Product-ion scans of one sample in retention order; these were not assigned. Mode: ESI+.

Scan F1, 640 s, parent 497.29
strong (>30%): 104.107 184.073 325.273
medium (5-30%): 326.277
weak (<5%): 69.071 81.071 83.086 86.097 89.060 95.086 97.102 105.111 109.101 135.117 155.010 185.075 198.887 251.237 478.328 497.283

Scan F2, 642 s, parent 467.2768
strong (>30%): 104.107 155.010 313.273
medium (5-30%): 80.948 131.883 294.280 314.276 327.290 352.150 434.305

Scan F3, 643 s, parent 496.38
strong (>30%): 104.107 184.073 325.273
medium (5-30%): 478.323 496.379
weak (<5%): 69.071 81.070 83.086 86.097 89.060 95.086 105.111 111.116 121.101 133.086 155.009 251.237 461.267

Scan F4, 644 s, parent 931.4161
strong (>30%): 188.071 205.097 219.113 267.149 320.123 366.181 410.170 786.383 787.381 855.404
medium (5-30%): 159.091 191.118 263.102 268.152 274.118 295.143 302.113 321.126 321.160 341.182 411.174 467.193 468.228 481.209 485.249 507.221 576.233 594.254 603.256 614.258 628.274 673.290 729.360 803.406 856.413 883.398

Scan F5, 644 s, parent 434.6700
strong (>30%): 185.098 302.092 350.656 351.664 352.167 360.669 369.170 369.672 373.658 374.159 374.662 403.669 404.171 412.673
medium (5-30%): 186.103 187.053 205.039 248.082 249.028 303.096 332.656 333.157 346.163 346.669 351.160 352.665 359.662 361.171 361.670 363.170 368.163 368.665 370.175 382.664 389.672 390.175

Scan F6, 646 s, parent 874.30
strong (>30%): 181.101 209.096
medium (5-30%): 165.069 166.077 182.104 194.073 210.099 226.122
weak (<5%): 167.081 179.085 184.112 189.070 190.077 191.085 219.092 227.126

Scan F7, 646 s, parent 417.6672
strong (>30%): 185.098 365.661 366.165 395.672 396.173
medium (5-30%): 60.082 167.027 266.104 336.123 366.665 396.673
weak (<5%): 89.060 92.100 126.024 140.040 141.048 166.133 184.090 186.101 187.094 199.113 226.100 329.651 337.127 342.656 344.124 356.656 367.168 374.132 379.658 380.161 381.675 397.174 417.665

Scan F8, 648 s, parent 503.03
strong (>30%): 251.018 253.015 428.941
medium (5-30%): 99.092 172.099 221.991 223.989 252.021 254.019 263.018 265.015 275.017 277.014 313.273 429.941
weak (<5%): 58.066 73.029 80.948 89.060 131.073 133.086 170.084 173.105 207.975 209.991 211.989 237.001 238.999 249.002 253.054 314.276 330.925 416.942 427.943 459.984 471.981

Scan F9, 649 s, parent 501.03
strong (>30%): 251.017
medium (5-30%): 252.020 263.017 275.017 313.273 426.943
weak (<5%): 99.092 172.099 207.975 209.992 221.991 237.001 249.002 253.033 261.001 306.059 328.928 400.926 414.942 427.947 457.985 469.984

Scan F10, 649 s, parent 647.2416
strong (>30%): 629.229 630.233
medium (5-30%): 92.098 549.273 647.244
weak (<5%): 158.045 216.266 437.267 531.262

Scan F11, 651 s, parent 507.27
strong (>30%): 104.107 184.073 195.003 253.015 254.018
medium (5-30%): 313.274 431.945 490.330 507.268
weak (<5%): 80.948 86.097 88.896 89.060 133.086 176.992 191.950 204.791 258.979 266.019 277.014 310.074 314.276

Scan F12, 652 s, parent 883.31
strong (>30%): 181.101 209.096
medium (5-30%): 165.070 166.078 191.085 194.073 210.099 226.123 708.363
weak (<5%): 167.081 169.826 182.105 184.112 186.967 195.075 207.112 212.006 219.090 227.127 376.060 752.353

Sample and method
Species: Theonella swinhoei
MS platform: Q Exactive
Preparation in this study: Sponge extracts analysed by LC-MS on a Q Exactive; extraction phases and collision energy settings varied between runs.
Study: Theonella swinhoei (white chemotype)
